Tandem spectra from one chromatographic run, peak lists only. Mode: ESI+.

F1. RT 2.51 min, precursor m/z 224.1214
224.1217=55%, 179.1157=11%, 178.1121=100%, 164.0959=11%, 164.0172=6%, 161.0840=30%, 157.0725=4%, 147.0656=4%, 146.0588=10%, 140.0460=15%, 136.0881=7%, 134.0705=5%, 134.0417=4%, 133.0500=4%, 127.0062=10%, 124.0139=4%, 122.0441=7%, 121.0595=5%, 121.0356=5%, 120.0537=5%, 119.0581=4%, 117.0396=4%, 110.0402=8%, 109.0346=13%, 106.0360=4%, 105.0162=4%, 101.0052=4%, 97.0353=4%, 95.0293=12%, 94.0342=4%, 93.0137=25%, 86.0653=8%, 83.0283=8%, 80.0170=10%, 70.0309=6%, 68.0149=34%

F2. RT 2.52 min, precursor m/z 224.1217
224.1214=36%, 179.1160=11%, 178.1124=100%, 162.0898=4%, 161.0842=42%, 151.1001=3%, 149.0713=4%, 148.0642=3%, 147.0655=3%, 146.0585=12%, 144.0568=4%, 140.0449=3%, 136.0887=4%, 136.0624=4%, 134.0705=6%, 134.0443=3%, 133.0504=7%, 132.0422=6%, 122.0443=10%, 121.0623=4%, 121.0350=4%, 120.0282=19%, 119.0328=3%, 110.0420=11%, 109.0353=21%, 107.0310=3%, 105.0157=7%, 101.0048=4%, 95.0306=21%, 94.0350=4%, 93.0135=15%, 86.0645=7%, 83.0286=8%, 80.0167=8%, 69.0355=3%, 68.0148=23%

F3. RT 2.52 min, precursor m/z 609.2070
420.1190=12%, 419.1152=58%, 401.1051=14%, 377.1028=44%, 376.1269=13%, 375.1238=68%, 359.0916=22%, 358.1155=10%, 357.1126=57%, 339.1005=11%, 335.0904=16%, 333.1111=35%, 331.1322=11%, 317.0801=9%, 315.0993=37%, 313.1211=46%, 307.0576=43%, 297.0867=18%, 295.1090=17%, 289.0461=44%, 283.0567=10%, 265.0448=51%, 263.0658=21%, 248.0359=8%, 247.0329=100%, 245.0533=65%, 229.0215=61%, 227.0418=34%, 223.0311=22%, 221.0526=12%, 205.0191=18%, 203.0399=16%, 187.0080=12%, 185.0276=16%, 167.0153=10%, 98.9461=17%

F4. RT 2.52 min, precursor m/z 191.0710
173.0823=9%, 172.0632=17%, 158.0630=7%, 145.0262=7%, 144.0741=12%, 142.0112=7%, 133.0722=6%, 129.0435=6%, 127.0049=15%, 118.0406=7%, 115.0265=6%, 112.9965=11%, 110.0423=6%, 109.0717=8%, 109.0348=10%, 108.0155=7%, 98.9450=10%, 95.0195=6%, 91.0221=14%, 88.9921=12%, 85.0334=100%, 84.9947=8%, 84.0133=10%, 81.0375=18%, 79.0214=17%

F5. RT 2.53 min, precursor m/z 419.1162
405.1620=45%, 293.1025=31%, 265.0452=43%, 247.0331=75%, 245.0514=35%, 229.0890=22%, 229.0213=67%, 227.1104=23%, 227.0788=21%, 227.0416=23%, 223.0303=100%, 221.0526=57%, 205.0201=75%, 203.0397=76%, 198.1033=34%, 187.0068=60%, 186.0830=31%, 185.0761=55%, 185.0276=77%, 184.0734=29%, 180.0456=34%, 175.0426=21%, 168.9950=34%, 167.0156=56%, 159.0097=27%, 149.0491=78%, 130.0242=57%, 127.0075=32%, 126.0285=21%, 120.0536=25%, 116.0417=21%, 110.0417=24%, 98.9454=92%, 95.0294=22%, 86.0649=37%, 70.0313=20%

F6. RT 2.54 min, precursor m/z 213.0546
211.1245=14%, 196.1116=8%, 168.9563=8%, 167.1336=7%, 167.0433=9%, 166.1109=34%, 153.0196=7%, 152.0850=7%, 151.0834=8%, 150.0751=6%, 147.0666=6%, 144.0525=6%, 134.0757=7%, 133.0506=7%, 131.0597=6%, 121.0409=12%, 115.0261=7%, 114.9771=6%, 112.0554=11%, 112.0123=6%, 110.0416=18%, 107.0558=8%, 105.0426=12%, 105.0133=7%, 100.0559=6%, 98.0416=100%, 97.0327=25%, 96.0246=11%, 95.0181=7%, 94.0351=32%, 91.0235=20%, 86.0639=7%, 84.0492=8%, 83.0262=6%, 81.0113=8%, 70.0317=19%

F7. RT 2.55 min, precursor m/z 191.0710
186.0804=10%, 172.0654=7%, 160.0584=4%, 152.0054=4%, 148.0531=4%, 147.0631=6%, 133.0506=4%, 130.0276=4%, 121.0586=5%, 115.0276=5%, 112.9960=12%, 109.0350=10%, 107.0194=9%, 91.0231=13%, 85.0330=100%, 84.9982=10%, 84.0123=4%, 81.0376=24%, 79.0206=19%, 57.0341=5%

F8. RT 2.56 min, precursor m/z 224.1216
224.1217=37%, 179.1148=7%, 178.1127=100%, 162.0881=4%, 161.0844=48%, 151.0984=4%, 150.0801=2%, 149.0726=3%, 148.0621=3%, 147.0626=2%, 146.0596=15%, 144.0567=6%, 134.0707=5%, 133.0501=7%, 132.0424=6%, 122.0447=7%, 121.0627=3%, 121.0332=3%, 120.0537=3%, 120.0284=11%, 119.0324=4%, 111.0252=3%, 110.0427=12%, 109.0349=21%, 105.0151=4%, 95.0299=20%, 83.0287=10%

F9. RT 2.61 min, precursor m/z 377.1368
375.2042=5%, 375.1595=4%, 375.1252=5%, 359.1269=4%, 323.1843=13%, 274.1363=5%, 247.1261=10%, 244.0733=12%, 243.0712=100%, 230.1118=5%, 229.1130=6%, 216.0589=10%, 201.1081=4%, 200.1083=28%, 200.0618=7%, 198.1032=5%, 198.0481=6%, 187.0868=4%, 186.0844=8%, 185.0773=10%, 184.0688=5%, 182.0980=8%, 172.0664=14%, 170.0529=4%, 166.1003=5%, 166.0630=7%, 164.0847=9%, 158.0935=4%, 147.0524=4%, 140.0806=4%, 137.0454=4%, 130.0224=18%, 127.0054=6%, 120.0536=11%, 110.0430=5%, 95.0308=8%

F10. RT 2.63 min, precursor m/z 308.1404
306.1611=12%, 186.0821=11%, 185.0794=15%, 180.0438=81%, 170.0542=12%, 169.0997=50%, 164.0946=21%, 152.0917=12%, 152.0470=24%, 151.0872=78%, 151.0622=15%, 147.0640=10%, 134.0774=14%, 134.0350=38%, 133.0749=100%, 132.0559=11%, 130.0237=18%, 127.0042=13%, 123.0911=17%, 121.9997=11%, 120.0535=19%, 118.0382=12%, 111.0274=11%, 110.0430=10%, 109.0722=63%, 109.0372=15%, 107.0563=47%, 106.0365=24%, 105.0399=43%, 95.0280=14%, 91.0236=27%, 85.0330=27%, 81.0372=25%, 79.0216=11%, 71.0151=17%, 70.0302=12%

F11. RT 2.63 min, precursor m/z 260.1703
260.1705=12%, 258.1082=12%, 213.1034=2%, 212.0998=14%, 201.0921=17%, 195.0714=15%, 185.0838=6%, 168.0593=8%, 144.0771=7%, 127.0067=3%, 121.0365=2%, 120.0534=3%, 120.0288=4%, 117.0640=2%, 103.0257=3%, 85.9992=2%, 84.9966=100%

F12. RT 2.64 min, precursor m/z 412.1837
410.2213=10%, 396.2040=7%, 370.2075=19%, 369.1954=15%, 368.1913=69%, 311.1302=40%, 310.1175=17%, 309.1155=100%, 308.1271=9%, 307.1920=7%, 305.1031=10%, 291.1029=21%, 200.1095=9%, 198.1039=9%, 186.0850=17%, 185.0769=35%, 184.0679=7%, 182.0722=10%, 171.1292=8%, 161.0364=36%, 154.1106=12%, 147.0531=8%, 147.0190=14%, 145.0186=21%, 143.0036=9%, 136.0495=17%, 130.0240=40%, 129.0410=9%, 127.0062=63%, 125.9977=10%, 120.0531=15%, 113.0427=9%, 110.0435=10%, 95.0301=17%, 86.0660=8%, 84.0134=10%

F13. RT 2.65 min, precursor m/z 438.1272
364.1074=6%, 363.1107=22%, 362.1077=100%, 335.1146=2%, 334.1113=11%, 319.0270=2%, 305.0304=4%, 304.0343=13%, 303.0312=69%, 301.0148=2%, 276.0366=2%, 275.0345=12%, 273.0195=2%, 270.0496=5%, 243.0571=3%, 242.0521=18%, 233.0210=3%, 185.0774=2%, 179.0125=14%, 125.9977=3%, 124.9906=4%

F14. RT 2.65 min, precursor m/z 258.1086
258.1083=48%, 213.1023=11%, 212.0999=85%, 196.0751=12%, 195.0717=100%, 186.0893=3%, 185.0869=20%, 183.0717=5%, 170.0734=3%, 169.0616=5%, 168.0585=35%, 167.0488=9%, 156.0580=3%, 149.0343=4%, 141.0441=3%, 130.0388=11%, 123.0523=5%, 122.0433=5%, 121.0359=16%, 120.0538=4%, 120.0282=24%, 111.0268=4%, 110.0429=5%, 109.0351=10%, 108.0263=2%, 107.0237=2%, 105.0409=3%, 103.0253=11%, 95.0303=6%, 93.0146=2%, 91.0223=3%, 84.9966=14%, 83.0287=6%

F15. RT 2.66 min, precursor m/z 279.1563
279.1575=4%, 277.1389=6%, 263.1597=4%, 262.1309=4%, 259.1284=5%, 235.1281=3%, 234.1328=3%, 185.0810=5%, 167.0972=3%, 166.0638=14%, 160.0575=3%, 156.0537=7%, 149.0331=4%, 146.0418=5%, 145.0795=3%, 145.0504=4%, 136.0608=3%, 135.0591=4%, 131.0240=4%, 130.0268=4%, 127.0076=5%, 125.9974=3%, 121.0541=4%, 120.0533=66%, 110.0443=5%, 107.0206=7%, 103.0263=4%, 95.0295=5%, 93.0395=4%, 93.0149=3%, 87.0660=3%, 86.0646=100%, 84.0129=4%, 81.0380=3%, 70.0332=4%, 69.0350=7%

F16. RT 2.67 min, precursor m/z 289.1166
261.0869=4%, 243.0726=3%, 185.0790=3%, 181.0476=6%, 180.0444=100%, 179.0608=2%, 155.9879=4%, 153.0495=2%, 152.0466=20%, 151.0625=9%, 135.0387=4%, 134.0344=69%, 133.0490=3%, 130.0235=13%, 108.0156=7%, 106.0361=38%, 93.0137=7%, 92.0187=3%

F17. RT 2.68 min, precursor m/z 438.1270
364.1068=6%, 363.1105=22%, 362.1076=100%, 335.1139=3%, 334.1116=11%, 328.1580=3%, 319.0267=4%, 305.0294=4%, 304.0343=15%, 303.0310=78%, 301.0155=3%, 276.0378=2%, 275.0343=14%, 273.0187=3%, 270.0495=5%, 243.0563=4%, 242.0524=24%, 233.0209=3%, 227.1084=3%, 208.9719=2%, 185.0778=3%, 179.0127=18%, 125.9978=3%, 124.9899=6%, 95.0299=3%

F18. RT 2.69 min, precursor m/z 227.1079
227.1071=30%, 225.1376=15%, 212.0994=18%, 210.1426=24%, 180.1296=15%, 179.1341=16%, 179.1142=16%, 178.1155=11%, 165.1163=100%, 164.0956=16%, 164.0558=12%, 156.0546=15%, 147.0679=20%, 145.0519=11%, 144.0565=13%, 140.0570=31%, 137.0795=14%, 135.0548=14%, 133.0726=11%, 127.0063=31%, 125.9985=13%, 123.0520=14%, 122.0565=36%, 121.0118=13%, 120.0556=36%, 120.0360=12%, 119.0573=12%, 119.0344=15%, 110.0423=28%, 107.0556=13%, 107.0318=12%, 105.0410=19%, 95.0535=12%, 95.0313=13%, 91.0237=13%, 70.0309=14%

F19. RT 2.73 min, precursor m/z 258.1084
258.1084=48%, 256.1502=5%, 224.1217=6%, 213.1026=13%, 212.0997=93%, 196.0759=13%, 195.0717=100%, 185.0863=23%, 170.0737=17%, 169.0618=7%, 168.0584=44%, 167.0486=12%, 149.0342=7%, 146.0362=7%, 145.0515=15%, 141.0446=5%, 131.0235=7%, 130.0389=12%, 128.0227=10%, 123.0516=5%, 122.0433=6%, 121.0359=22%, 120.0535=29%, 120.0278=31%, 110.0425=9%, 109.0352=13%, 107.0208=9%, 105.0411=5%, 103.0246=29%, 95.0298=8%, 93.0142=5%, 91.0230=9%, 84.9965=14%, 83.0288=14%, 79.0213=8%, 68.0153=6%

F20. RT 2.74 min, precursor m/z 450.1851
306.0633=10%, 288.0524=12%, 274.0891=10%, 256.0768=11%, 249.0387=4%, 243.0275=4%, 239.0718=6%, 231.0269=9%, 211.0526=5%, 200.0567=4%, 199.0517=44%, 195.0230=24%, 185.0766=5%, 185.0169=4%, 181.0394=20%, 179.0060=4%, 177.9962=20%, 177.0112=82%, 175.0573=7%, 159.9836=6%, 159.0606=7%, 154.0454=4%, 153.0423=27%, 149.0142=5%, 146.0394=8%, 145.0361=100%, 136.0137=5%, 131.0220=10%, 130.0236=77%, 129.0393=3%, 127.0244=12%, 120.0544=3%, 112.0109=5%, 99.0256=34%, 91.9858=7%, 84.0124=11%

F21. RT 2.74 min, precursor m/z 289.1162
258.1092=4%, 246.1428=4%, 230.1123=7%, 186.0842=8%, 185.0777=5%, 181.0483=8%, 180.0442=100%, 158.0628=4%, 157.9848=12%, 156.0527=4%, 155.9875=45%, 152.0462=23%, 151.0619=8%, 135.0528=4%, 135.0365=5%, 134.0345=68%, 133.0516=4%, 131.9881=9%, 130.0245=9%, 127.0056=13%, 121.0371=4%, 120.0536=5%, 112.0582=4%, 110.0338=4%, 109.0178=6%, 108.0155=73%, 106.0361=43%, 95.0306=8%, 93.0156=8%, 92.0186=51%, 86.0658=4%, 84.9954=7%, 84.0118=5%, 81.0376=4%, 79.0208=4%, 70.0311=6%

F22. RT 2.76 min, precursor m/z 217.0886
217.0875=5%, 174.0622=4%, 173.0586=42%, 156.0498=5%, 155.0464=100%, 147.0542=2%, 139.0248=2%, 137.0707=4%, 137.0358=6%, 129.0296=6%, 127.0484=16%, 119.0579=7%, 113.0316=21%, 112.0196=2%, 111.0152=62%, 109.0704=3%, 107.0565=2%, 105.0409=3%, 101.0305=18%, 99.0135=8%, 95.0552=5%, 93.0390=4%, 91.0235=6%, 83.0170=43%

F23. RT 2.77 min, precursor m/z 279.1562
263.1603=9%, 238.1350=2%, 217.0892=2%, 186.0802=2%, 185.0778=3%, 173.0574=5%, 166.0635=5%, 155.0456=9%, 136.0516=4%, 127.0055=4%, 124.9925=2%, 122.0563=2%, 121.0563=8%, 120.0534=100%, 118.0384=2%, 111.0162=2%, 110.0429=4%, 103.0248=11%, 95.0311=3%, 91.0220=3%, 86.0651=23%

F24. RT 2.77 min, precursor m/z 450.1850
306.0625=12%, 288.0531=12%, 274.0880=6%, 256.0778=8%, 249.0387=6%, 239.0732=32%, 234.1155=5%, 231.0266=11%, 217.0883=29%, 211.0516=10%, 199.0517=44%, 195.0232=29%, 186.0836=6%, 185.0767=10%, 181.0396=12%, 179.0080=5%, 177.9968=21%, 177.0111=94%, 175.0555=6%, 173.0609=5%, 159.9831=9%, 159.0611=11%, 153.0421=24%, 149.0139=6%, 146.0388=5%, 145.0360=100%, 136.0127=6%, 131.0219=13%, 130.0236=91%, 127.0234=10%, 120.0527=6%, 112.0119=7%, 99.0255=40%, 91.9847=6%, 86.0656=7%, 84.0124=9%

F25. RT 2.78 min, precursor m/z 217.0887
217.0894=6%, 199.0779=2%, 174.0622=2%, 173.0588=44%, 156.0493=5%, 155.0466=100%, 137.0346=5%, 135.0551=2%, 129.0286=3%, 127.0488=18%, 118.0385=3%, 117.0419=3%, 113.0313=23%, 112.0194=4%, 111.0159=71%, 105.0432=2%, 101.0303=27%, 99.0135=8%, 91.0228=3%, 88.9932=2%, 87.0115=2%, 83.0169=47%

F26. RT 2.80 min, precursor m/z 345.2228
343.2630=6%, 343.1606=55%, 315.1448=7%, 314.1498=15%, 313.1467=100%, 312.1346=13%, 311.1316=84%, 301.7318=14%, 301.2305=49%, 287.1280=31%, 285.1142=23%, 278.2455=11%, 272.1950=13%, 263.1881=7%, 260.1152=7%, 233.1321=12%, 230.1415=8%, 219.1678=12%, 216.1405=9%, 215.1206=6%, 199.1147=6%, 198.1292=7%, 187.1224=16%, 185.1438=9%, 185.0788=8%, 154.1097=10%, 149.0723=15%, 142.0993=7%, 132.0756=8%, 131.0595=6%, 130.0239=7%, 121.0735=5%, 113.0422=10%, 107.0568=7%, 95.0298=27%, 86.0645=22%

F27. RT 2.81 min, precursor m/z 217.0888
217.0886=8%, 174.0626=3%, 173.0586=44%, 156.0492=7%, 155.0470=100%, 137.0344=6%, 129.0278=4%, 127.0490=18%, 113.0316=27%, 112.0198=3%, 111.0158=77%, 105.0406=3%, 101.0304=19%, 99.0145=10%, 91.0233=2%, 88.9924=2%, 83.0171=52%

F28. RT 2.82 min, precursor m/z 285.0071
283.1876=3%, 269.0926=3%, 260.1240=4%, 197.0595=4%, 157.9854=2%, 156.9907=4%, 155.9876=82%, 131.9876=3%, 129.9904=10%, 110.0314=6%, 109.0187=5%, 108.0156=100%, 93.0215=3%, 92.0188=74%, 65.0038=3%

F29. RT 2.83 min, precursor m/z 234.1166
219.1309=2%, 218.0918=2%, 217.0885=20%, 199.0774=3%, 174.0646=3%, 173.0590=71%, 156.0504=8%, 155.0468=100%, 137.0345=10%, 129.0297=3%, 127.0487=12%, 113.0322=5%, 112.0183=2%, 111.0157=62%, 109.0343=2%, 101.0301=16%, 99.0139=4%, 91.0228=2%, 83.0166=17%

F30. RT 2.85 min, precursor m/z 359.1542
359.1546=56%, 357.2252=6%, 357.1379=6%, 343.1592=16%, 341.1396=6%, 329.1407=23%, 328.1285=18%, 327.1259=100%, 325.1093=12%, 311.1312=35%, 309.1151=7%, 303.1228=7%, 301.1090=37%, 285.1128=15%, 283.0978=7%, 274.0955=8%, 215.0716=6%, 208.1153=6%, 201.1055=14%, 200.1084=8%, 186.0815=6%, 185.0769=10%, 182.0957=7%, 161.0178=5%, 156.0786=6%, 149.0719=12%, 130.0244=8%, 127.0075=9%, 125.9964=5%, 121.0738=5%, 120.0536=5%, 107.0574=7%, 95.0550=8%, 95.0303=6%, 86.0648=8%, 84.0128=6%

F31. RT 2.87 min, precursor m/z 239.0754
239.0793=100%, 221.1475=3%, 221.0687=13%, 197.0273=2%, 170.0350=2%, 169.0322=18%, 159.0582=2%, 154.1090=2%, 154.0170=2%, 152.0056=2%, 146.0715=2%, 143.0035=6%, 142.0191=10%, 139.0894=2%, 131.0591=3%, 130.0241=10%, 129.0413=2%, 127.0066=5%, 121.0119=3%, 120.0534=17%, 119.0570=2%, 118.0360=2%, 117.0422=2%, 111.0273=2%, 110.0405=2%, 105.0411=3%, 103.0248=5%, 95.0300=6%, 94.0338=5%, 93.0409=2%, 93.0138=4%, 91.0242=4%, 84.0121=11%, 71.0155=3%, 70.0303=4%, 68.0164=2%

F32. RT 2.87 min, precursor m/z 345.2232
343.2643=5%, 343.2166=7%, 343.1583=32%, 315.1414=6%, 314.1490=14%, 313.1462=96%, 312.1339=5%, 311.1302=38%, 302.2341=7%, 301.7328=24%, 301.2309=100%, 287.1291=37%, 285.1131=12%, 278.2443=18%, 272.1943=23%, 265.1392=5%, 263.1885=8%, 260.1162=5%, 242.1552=5%, 231.1534=11%, 230.1231=5%, 219.1670=21%, 213.1410=8%, 186.1470=7%, 185.1435=47%, 185.0792=5%, 155.0472=11%, 154.1102=22%, 149.0728=11%, 137.0696=7%, 119.0576=6%, 113.0427=26%, 107.0555=7%, 95.0299=36%, 86.0650=34%, 72.0471=6%

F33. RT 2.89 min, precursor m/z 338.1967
338.1971=100%, 320.1868=1%, 295.1534=11%, 294.1688=15%, 291.1673=3%, 279.1679=1%, 278.1432=2%, 277.1404=12%, 268.1594=2%, 267.1554=15%, 259.1305=1%, 251.1243=2%, 250.1454=2%, 249.1439=11%, 235.1273=2%, 233.1118=5%, 231.1320=3%, 223.1266=7%, 215.0990=2%, 205.1149=4%, 185.0783=2%, 164.0593=2%, 154.0736=6%, 153.0671=1%, 143.0922=1%, 136.0360=2%, 131.0344=1%, 130.0246=2%, 123.0531=4%, 120.0538=2%, 119.0327=2%, 111.0269=4%, 95.0554=2%, 95.0293=3%, 93.0136=2%, 83.0283=2%

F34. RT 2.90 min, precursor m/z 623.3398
623.3387=25%, 621.3396=4%, 558.0135=30%, 541.0075=9%, 540.0026=100%, 477.9850=32%, 475.9902=17%, 457.9810=5%, 455.9816=16%, 415.9639=15%, 413.9702=9%, 395.9576=5%, 393.9630=19%, 385.2008=5%, 353.9467=5%, 351.9549=6%, 331.9456=11%, 330.1563=10%, 312.1439=7%, 302.1576=5%, 294.1693=17%, 289.9321=5%, 252.1189=5%, 199.0537=5%, 186.0835=9%, 185.0754=8%, 181.0761=8%, 147.0894=9%, 86.0652=13%

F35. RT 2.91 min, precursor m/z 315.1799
313.1941=17%, 297.1670=77%, 279.1564=27%, 272.1685=22%, 254.1598=19%, 242.1423=17%, 241.1385=72%, 236.1480=20%, 228.0955=16%, 223.1271=16%, 209.1111=24%, 186.0824=22%, 185.0765=36%, 182.0052=100%, 179.0937=17%, 170.0397=15%, 167.0940=40%, 159.0679=77%, 158.0943=52%, 150.0667=20%, 149.0723=47%, 145.0758=23%, 144.0560=22%, 140.0820=38%, 136.0886=18%, 133.0778=16%, 132.0531=27%, 131.0581=16%, 130.0388=26%, 127.0068=20%, 120.0537=17%, 119.0580=21%, 105.0418=16%, 95.0547=28%, 86.0641=16%, 84.0127=18%

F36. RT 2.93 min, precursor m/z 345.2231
343.2128=20%, 343.1604=54%, 326.1957=12%, 312.1334=14%, 311.1883=8%, 311.1313=49%, 301.7327=10%, 301.2310=52%, 285.1143=12%, 272.1933=14%, 247.1253=9%, 242.1542=13%, 231.1523=18%, 229.0738=14%, 213.1421=17%, 198.1011=10%, 188.0701=16%, 186.1478=18%, 186.0830=22%, 185.1440=100%, 185.0773=30%, 170.0576=10%, 165.0699=9%, 158.0955=14%, 154.1103=20%, 137.0704=10%, 131.0583=9%, 130.0244=18%, 125.9985=9%, 123.0879=9%, 123.0535=9%, 113.0429=21%, 105.0405=8%, 95.0307=26%, 86.0649=41%, 72.0476=19%

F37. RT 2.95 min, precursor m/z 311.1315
311.1300=100%, 309.1592=8%, 297.1670=9%, 293.1188=21%, 279.1548=5%, 249.1416=4%, 248.0770=9%, 241.1383=13%, 234.1337=5%, 230.0630=11%, 217.1034=6%, 213.0602=5%, 212.0523=8%, 202.0665=11%, 187.0500=4%, 185.0790=6%, 171.0966=7%, 159.0562=5%, 151.0708=8%, 150.0672=90%, 143.0594=6%, 140.0811=7%, 134.0702=5%, 133.0382=7%, 131.0586=5%, 129.0432=8%, 121.0377=11%, 119.0234=6%, 118.0383=10%, 105.0418=8%, 97.0461=11%, 95.0547=6%, 95.0281=4%, 91.0233=16%, 76.9835=8%, 70.0314=7%

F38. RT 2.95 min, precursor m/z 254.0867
252.1514=4%, 239.0790=16%, 235.1348=6%, 234.1324=3%, 223.0600=6%, 222.0582=100%, 221.0643=5%, 206.1354=4%, 180.0158=6%, 179.0123=56%, 176.9955=6%, 164.0178=3%, 163.0742=3%, 163.0166=25%, 162.0695=4%, 147.0915=5%, 145.0760=4%, 144.0549=4%, 143.0566=3%, 139.0251=3%, 137.0705=3%, 135.0268=3%, 133.0753=3%, 130.0252=3%, 127.0055=6%, 125.9973=4%, 124.0140=4%, 119.0562=5%, 117.0415=3%, 111.0268=3%, 110.0391=5%, 105.0401=4%, 95.0292=4%, 93.0408=7%, 91.0234=3%, 84.0123=3%

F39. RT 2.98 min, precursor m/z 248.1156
248.1165=6%, 234.1304=8%, 232.1500=12%, 230.0989=8%, 204.1553=5%, 190.0661=8%, 186.0837=12%, 185.0762=6%, 184.0542=5%, 173.0766=5%, 161.0755=39%, 160.0644=10%, 159.0922=5%, 159.0610=100%, 156.0589=7%, 151.0103=6%, 145.0740=6%, 145.0434=5%, 143.0612=9%, 133.0272=9%, 132.0545=7%, 131.0576=7%, 129.0424=6%, 128.0357=5%, 127.0848=12%, 127.0057=23%, 122.0004=6%, 120.0528=10%, 119.0571=8%, 109.0720=15%, 105.0405=8%, 97.0724=8%, 91.0234=6%, 88.9734=13%, 87.9897=5%, 79.0212=5%

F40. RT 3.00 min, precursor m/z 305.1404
287.1293=6%, 184.0948=4%, 179.0259=4%, 161.9993=15%, 161.0749=3%, 161.0571=4%, 160.0633=8%, 159.0943=2%, 159.0608=100%, 143.9870=6%, 130.0252=2%, 127.0854=12%, 121.0562=2%, 120.0541=6%, 115.9886=10%, 109.0723=11%, 107.0575=3%, 99.0499=2%, 97.0712=2%, 88.9739=5%, 75.9883=7%

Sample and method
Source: Stereopsis humphreyi
Mass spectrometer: impact HD
Material: mushroom fruiting body tissue
Extract: methanol
Setting: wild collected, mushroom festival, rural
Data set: Mount Pisgah Mushrooms 2019 Samples
Tags: Mushrooms, Mount Pisgah
